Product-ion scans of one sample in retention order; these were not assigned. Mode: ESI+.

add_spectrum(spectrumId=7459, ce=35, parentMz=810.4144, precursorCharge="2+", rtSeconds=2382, mz=[737.113, 736.363, 680.059, 1164.432, 801.785, 666.035, 1165.512, 787.849, 681.073, 788.583, 1221.544, 723.137, 1065.391, 722.359, 793.253, 1066.462, 1222.546, 1166.495, 794.033, 727.680, 995.401, 994.371, 667.063, 308.276, 728.516, 802.614, 456.239, 538.301], h=[999, 972, 879, 335, 234, 232, 211, 199, 169, 165, 148, 142, 119, 101, 82, 81, 79, 76, 65, 62, 59, 58, 50, 44, 44, 37, 34, 31])

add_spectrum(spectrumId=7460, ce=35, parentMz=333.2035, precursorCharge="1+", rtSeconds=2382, mz=[317.303, 221.112, 318.325, 263.114, 235.168, 251.219, 294.340, 277.277, 195.107, 264.012, 220.205, 316.155, 236.126, 291.194, 299.272, 315.135, 276.320, 207.146, 268.996, 119.039, 199.117, 308.212, 293.152, 146.999, 292.142, 319.824], h=[999, 700, 652, 553, 535, 444, 318, 261, 254, 240, 132, 119, 108, 89, 89, 77, 70, 50, 47, 45, 44, 42, 34, 32, 31, 31])

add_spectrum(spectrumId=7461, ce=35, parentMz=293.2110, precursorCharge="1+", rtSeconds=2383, mz=[275.186], h=[999])

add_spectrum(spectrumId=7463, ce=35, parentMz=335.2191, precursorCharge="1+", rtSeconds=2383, mz=[318.383, 317.136, 221.271, 251.142, 235.140, 277.258, 263.224, 259.237, 222.147, 264.192, 195.216, 233.184, 324.722, 252.140, 236.066, 319.276, 196.183, 293.713, 327.165, 331.353, 149.184, 265.294], h=[999, 703, 694, 518, 450, 341, 193, 165, 138, 123, 67, 65, 59, 54, 53, 52, 50, 49, 44, 37, 36, 35])

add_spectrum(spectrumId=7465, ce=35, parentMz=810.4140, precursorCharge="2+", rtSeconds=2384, mz=[736.608, 680.040, 737.508, 1164.484, 788.092, 801.823, 722.690, 666.117, 1165.486, 681.034, 1221.456, 1065.408, 793.683, 1222.431, 727.992, 1066.469, 994.364, 735.979, 1166.544, 789.058, 792.863], h=[999, 479, 203, 177, 161, 137, 131, 127, 102, 96, 79, 76, 60, 60, 56, 47, 46, 46, 39, 34, 33])

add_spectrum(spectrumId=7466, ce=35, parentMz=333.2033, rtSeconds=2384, mz=[263.098, 313.376, 297.256, 315.109, 314.301, 290.240, 264.240, 215.125, 277.230, 214.072, 296.237, 235.232, 191.099, 282.218, 207.146, 331.281, 291.166, 316.020, 213.169, 295.130, 267.188, 261.939, 195.092, 196.136, 281.115, 298.292, 287.313, 208.164, 251.206, 196.925, 318.849, 151.059, 168.996, 190.196, 254.933, 312.152], h=[999, 869, 773, 411, 245, 231, 204, 199, 172, 165, 148, 144, 143, 140, 124, 123, 116, 100, 92, 90, 87, 81, 79, 77, 76, 69, 54, 51, 48, 48, 40, 38, 34, 33, 31, 30])

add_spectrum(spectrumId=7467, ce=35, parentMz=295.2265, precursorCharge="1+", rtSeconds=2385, mz=[277.214, 259.255, 171.099], h=[999, 53, 44])

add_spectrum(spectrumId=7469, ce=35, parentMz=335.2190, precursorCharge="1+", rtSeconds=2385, mz=[318.374, 317.259, 251.232, 221.263, 235.167, 294.178, 277.301, 259.288, 263.230, 236.105, 222.242, 300.108, 295.233, 264.203, 319.290, 252.169, 261.176, 163.171, 215.231, 240.180, 291.355, 298.793, 194.221, 165.117, 171.096, 272.197, 117.088, 282.235, 175.197, 151.086, 283.871], h=[999, 879, 785, 702, 671, 649, 567, 139, 127, 109, 101, 93, 91, 67, 61, 60, 48, 47, 47, 47, 43, 43, 43, 41, 37, 36, 36, 35, 35, 32, 31])

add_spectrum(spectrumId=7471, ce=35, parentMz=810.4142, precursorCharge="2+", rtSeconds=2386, mz=[736.580, 680.510, 679.802, 737.546, 1164.446, 788.018, 801.846, 722.618, 1165.463, 665.843, 1221.480, 666.607, 1065.415, 793.487, 1066.467, 1222.512, 727.721, 994.386, 1166.523, 788.881], h=[999, 321, 292, 173, 161, 129, 125, 123, 99, 94, 81, 64, 64, 56, 56, 49, 49, 42, 39, 36])

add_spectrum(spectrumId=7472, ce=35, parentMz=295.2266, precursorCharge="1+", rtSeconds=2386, mz=[277.257, 278.263, 259.198, 171.079, 179.213, 195.082], h=[999, 56, 53, 50, 32, 31])

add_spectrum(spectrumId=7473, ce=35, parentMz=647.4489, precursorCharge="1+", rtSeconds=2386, mz=[335.194, 547.292, 447.240, 629.046, 529.084, 629.781, 317.145], h=[999, 148, 109, 57, 48, 36, 30])

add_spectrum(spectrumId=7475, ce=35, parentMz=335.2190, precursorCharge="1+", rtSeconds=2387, mz=[317.197, 221.187, 318.249, 294.317, 251.213, 235.114, 220.208, 222.178, 252.251, 259.270, 236.255, 177.154, 161.108, 262.860, 319.261], h=[999, 675, 669, 623, 595, 503, 145, 134, 104, 102, 81, 47, 37, 35, 33])

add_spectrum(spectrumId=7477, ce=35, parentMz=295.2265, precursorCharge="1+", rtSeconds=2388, mz=[277.125, 278.163, 259.206, 171.156, 195.139, 179.150], h=[999, 71, 51, 51, 32, 30])

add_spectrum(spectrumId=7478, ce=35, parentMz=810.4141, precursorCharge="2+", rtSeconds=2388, mz=[736.543, 680.610, 679.779, 737.539, 1164.469, 666.040, 1165.514, 802.010, 788.511, 1065.431, 1221.539, 723.127, 787.861, 722.350, 793.642, 1222.574, 1166.522, 1066.516, 801.388, 728.077, 994.340], h=[999, 341, 281, 209, 183, 132, 119, 113, 104, 102, 90, 87, 87, 79, 63, 52, 50, 44, 41, 36, 35])

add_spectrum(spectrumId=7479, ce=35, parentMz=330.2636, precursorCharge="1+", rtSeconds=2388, mz=[312.343, 295.237, 212.975, 277.244, 195.196, 286.266], h=[999, 448, 347, 229, 117, 65])

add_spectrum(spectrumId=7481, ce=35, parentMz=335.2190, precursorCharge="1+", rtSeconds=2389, mz=[317.321, 221.154, 318.380, 251.133, 235.101, 294.302, 277.275, 259.326, 263.119, 222.151, 252.266, 315.932, 177.037, 301.292, 314.959, 268.890, 230.989, 267.197], h=[999, 682, 643, 612, 501, 324, 213, 135, 95, 89, 88, 65, 41, 38, 37, 32, 31, 31])

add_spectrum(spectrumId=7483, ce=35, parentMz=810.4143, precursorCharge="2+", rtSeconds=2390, mz=[736.590, 680.071, 1164.453, 737.503, 722.663, 1165.515, 801.770, 788.187, 793.421, 1221.525, 1065.476, 666.560, 665.875, 680.871, 1222.566, 994.391, 789.218, 802.524, 1166.543, 723.640, 308.246, 1066.516, 728.113, 681.587], h=[999, 507, 197, 189, 167, 145, 132, 130, 94, 89, 89, 76, 73, 64, 61, 47, 43, 38, 38, 36, 35, 34, 33, 32])

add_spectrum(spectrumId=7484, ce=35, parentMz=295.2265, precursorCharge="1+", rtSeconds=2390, mz=[277.129, 278.210, 259.183, 171.119, 195.083], h=[999, 62, 49, 47, 30])

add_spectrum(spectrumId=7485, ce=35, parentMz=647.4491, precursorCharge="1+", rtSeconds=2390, mz=[335.285, 547.213, 447.279, 317.136, 629.195, 619.036, 435.240], h=[999, 181, 163, 64, 54, 54, 35])

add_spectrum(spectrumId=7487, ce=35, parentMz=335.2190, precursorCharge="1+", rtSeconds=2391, mz=[317.165, 251.106, 235.188, 221.171, 318.193, 277.219, 294.306, 236.117, 263.141, 252.188, 259.111, 222.075, 319.282, 299.342, 195.136, 163.184, 241.261, 243.306, 121.038], h=[999, 985, 928, 873, 747, 343, 278, 148, 117, 115, 77, 69, 65, 60, 56, 54, 48, 39, 31])

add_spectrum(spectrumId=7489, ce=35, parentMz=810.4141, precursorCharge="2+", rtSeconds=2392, mz=[736.585, 679.792, 680.521, 1164.443, 737.506, 801.736, 1165.511, 722.658, 787.896, 1065.422, 666.594, 788.523, 665.845, 1221.467, 793.141, 1222.508, 1066.482, 994.324, 1166.540, 794.111, 727.728, 308.249], h=[999, 302, 289, 185, 169, 122, 117, 115, 92, 89, 85, 82, 81, 72, 57, 57, 48, 43, 40, 39, 37, 32])

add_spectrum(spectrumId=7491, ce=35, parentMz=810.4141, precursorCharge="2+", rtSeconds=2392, mz=[737.157, 680.166, 736.307, 801.777, 802.485, 1164.464, 788.148, 1165.512, 681.059, 666.554, 665.915, 1065.429, 1222.508, 722.940, 1221.463, 1066.440, 793.634, 722.330, 789.012, 1166.516, 994.366, 723.653, 995.387], h=[999, 714, 507, 401, 380, 223, 193, 183, 128, 112, 98, 95, 90, 88, 84, 83, 73, 66, 58, 58, 53, 46, 35])

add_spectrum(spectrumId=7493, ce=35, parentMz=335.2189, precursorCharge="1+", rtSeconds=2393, mz=[317.187, 318.210, 235.217, 251.146, 221.180, 294.336, 263.257, 277.275, 259.225, 222.242, 252.152, 319.147, 276.248, 149.146, 264.312, 325.157, 316.021, 243.234], h=[999, 652, 598, 565, 541, 204, 201, 187, 111, 110, 93, 86, 80, 52, 50, 46, 43, 35])

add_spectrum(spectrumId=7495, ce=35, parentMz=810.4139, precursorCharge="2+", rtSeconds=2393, mz=[736.364, 737.121, 680.026, 1164.484, 666.068, 801.755, 1165.456, 787.967, 681.026, 1221.511, 1065.429, 722.459, 723.135, 1222.531, 788.653, 793.360, 1166.459, 793.984, 1066.453, 994.443, 727.708, 1223.541, 671.390, 667.220, 728.544, 456.315, 439.051, 308.130, 1067.542, 789.342, 792.683, 802.460, 555.312], h=[999, 965, 834, 304, 210, 199, 194, 179, 161, 133, 133, 125, 121, 87, 83, 79, 75, 73, 67, 61, 60, 50, 46, 45, 44, 42, 42, 41, 38, 36, 34, 32, 31])

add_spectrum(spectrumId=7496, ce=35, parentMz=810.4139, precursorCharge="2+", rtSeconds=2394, mz=[737.076, 736.324, 680.039, 801.832, 1164.459, 788.159, 1165.436, 681.088, 722.576, 666.638, 665.843, 1065.498, 1221.491, 802.514, 793.573, 789.069, 723.459, 994.426, 1066.503, 1166.418, 1222.533, 995.415, 555.183, 728.339, 456.232, 792.713, 1223.718], h=[999, 717, 657, 371, 246, 237, 175, 149, 132, 112, 102, 102, 102, 97, 95, 69, 64, 62, 58, 58, 50, 41, 39, 38, 35, 34, 34])

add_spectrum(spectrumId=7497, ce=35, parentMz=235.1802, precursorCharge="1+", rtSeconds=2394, mz=[86.064, 166.067, 87.084, 151.036], h=[999, 847, 537, 99])

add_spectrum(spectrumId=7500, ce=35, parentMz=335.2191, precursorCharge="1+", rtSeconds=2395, mz=[317.187, 221.197, 235.190, 318.250, 251.204, 263.097, 294.282, 277.301, 264.292, 315.239, 236.066, 259.293, 222.243, 299.138, 319.264, 207.251, 191.128, 233.089, 292.952, 275.127, 287.199, 215.012, 252.064, 163.084, 325.153, 291.227, 187.038], h=[999, 595, 526, 516, 424, 333, 208, 186, 126, 126, 89, 73, 67, 63, 60, 54, 51, 50, 46, 40, 40, 40, 36, 34, 34, 31, 31])

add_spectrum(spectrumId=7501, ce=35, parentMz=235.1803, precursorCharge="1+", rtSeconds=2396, mz=[86.049, 166.037, 87.088], h=[999, 72, 52])

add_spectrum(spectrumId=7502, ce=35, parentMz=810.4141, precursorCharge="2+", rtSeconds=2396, mz=[737.048, 680.193, 802.155, 736.296, 1165.490, 666.164, 722.750, 1164.456, 788.208, 681.100, 1066.449, 1222.580, 1065.381, 802.966, 1221.671, 788.868, 1166.557, 793.167, 793.846, 723.590, 666.960, 995.379, 308.167, 1067.285, 994.377], h=[999, 572, 571, 228, 210, 175, 146, 136, 127, 109, 99, 89, 79, 72, 68, 64, 63, 48, 39, 38, 38, 36, 33, 32, 31])

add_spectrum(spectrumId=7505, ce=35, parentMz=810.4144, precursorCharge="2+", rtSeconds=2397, mz=[737.127, 736.385, 680.506, 801.779, 679.777, 1164.443, 788.017, 1165.506, 722.590, 802.598, 666.615, 1065.425, 665.797, 1221.503, 793.629, 1222.468, 994.394, 681.449, 789.054, 728.055, 1066.460, 1166.502, 723.587, 308.204, 456.227, 995.458], h=[999, 915, 467, 442, 438, 297, 240, 210, 188, 113, 111, 108, 106, 102, 82, 76, 66, 65, 61, 60, 60, 49, 49, 38, 34, 33])

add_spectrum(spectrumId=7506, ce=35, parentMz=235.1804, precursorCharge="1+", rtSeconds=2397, mz=[86.046, 166.090, 87.028], h=[999, 67, 60])

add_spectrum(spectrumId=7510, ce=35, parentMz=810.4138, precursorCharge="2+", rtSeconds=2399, mz=[736.561, 680.045, 801.941, 737.527, 1164.417, 788.070, 666.051, 722.646, 1165.431, 680.985, 1065.448, 1221.576, 1222.553, 789.243, 994.501, 1166.445, 1066.504, 794.071, 793.407, 667.011], h=[999, 490, 326, 214, 182, 158, 136, 132, 117, 108, 74, 71, 56, 55, 47, 43, 42, 39, 38, 33])

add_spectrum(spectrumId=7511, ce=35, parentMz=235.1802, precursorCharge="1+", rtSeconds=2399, mz=[86.041, 166.157, 87.037], h=[999, 79, 60])

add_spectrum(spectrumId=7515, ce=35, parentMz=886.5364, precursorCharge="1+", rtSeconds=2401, mz=[856.526, 858.564, 868.546, 857.576, 859.535, 869.543, 840.627, 828.572, 841.501, 745.461, 860.639, 829.588, 840.006, 842.496, 801.512, 870.622, 838.607, 772.677, 773.512, 746.631], h=[999, 926, 697, 517, 410, 315, 108, 92, 80, 76, 62, 57, 51, 49, 48, 42, 41, 37, 36, 33])

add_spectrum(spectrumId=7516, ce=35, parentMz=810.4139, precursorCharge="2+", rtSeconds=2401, mz=[736.574, 680.124, 801.875, 737.517, 1164.418, 788.093, 722.593, 666.180, 1165.515, 681.071, 1065.477, 1221.480, 793.110, 1222.551, 1066.450, 788.966, 994.405, 727.788, 1166.531, 794.144], h=[999, 501, 294, 183, 182, 140, 137, 132, 109, 90, 76, 72, 64, 46, 43, 38, 38, 36, 35, 35])

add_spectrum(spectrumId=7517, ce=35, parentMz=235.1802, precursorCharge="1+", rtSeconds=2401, mz=[86.059, 166.073, 87.065, 151.108], h=[999, 769, 494, 86])

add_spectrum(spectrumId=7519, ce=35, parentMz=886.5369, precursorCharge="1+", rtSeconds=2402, mz=[858.529, 856.550, 868.475, 857.562, 859.559, 869.502, 828.517, 840.520, 745.437, 841.501, 870.541, 829.479, 860.567, 842.589, 838.635, 801.386, 772.677, 746.539, 773.562], h=[999, 971, 692, 497, 403, 350, 117, 116, 83, 68, 57, 52, 49, 42, 38, 37, 36, 34, 31])

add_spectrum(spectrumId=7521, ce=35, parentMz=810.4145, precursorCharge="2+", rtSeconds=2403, mz=[736.620, 680.522, 679.792, 1164.498, 737.601, 788.254, 802.125, 722.648, 1165.521, 666.587, 665.777, 1065.468, 1221.485, 1222.476, 793.183, 794.060, 994.342, 1066.494, 1166.547, 727.736, 723.710], h=[999, 349, 286, 191, 168, 163, 147, 118, 106, 89, 88, 83, 70, 60, 53, 47, 44, 43, 39, 34, 34])

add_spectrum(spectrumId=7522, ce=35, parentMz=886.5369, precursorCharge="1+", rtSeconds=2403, mz=[858.583, 856.520, 868.573, 857.566, 859.529, 869.559, 840.468, 870.576, 860.597, 828.566, 745.486, 841.466, 829.620, 842.460, 801.465, 773.455, 746.589, 772.559], h=[999, 992, 765, 452, 388, 352, 148, 97, 96, 95, 68, 63, 61, 47, 43, 37, 37, 35])

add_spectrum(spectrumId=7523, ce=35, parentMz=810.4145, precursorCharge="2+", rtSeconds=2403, mz=[737.004, 736.375, 801.839, 680.524, 679.861, 802.440, 1164.442, 1165.521, 722.753, 788.146, 666.537, 665.898, 1065.379, 1221.449, 1222.526, 1066.448, 994.365, 1166.520, 788.961, 728.139, 794.104, 803.131, 793.301, 995.423, 723.457, 456.260, 1223.548, 308.230, 538.281], h=[999, 574, 543, 510, 377, 286, 275, 209, 195, 185, 129, 114, 111, 109, 97, 92, 64, 61, 60, 49, 49, 45, 43, 42, 39, 38, 34, 34, 32])

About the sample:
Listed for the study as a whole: Jatropha curcas, blank sample
Acquired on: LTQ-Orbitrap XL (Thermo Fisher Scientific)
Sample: organism: Jatropha curcas; tissue: fruit; dev stage: stage 1 (female flower-buds)
Study: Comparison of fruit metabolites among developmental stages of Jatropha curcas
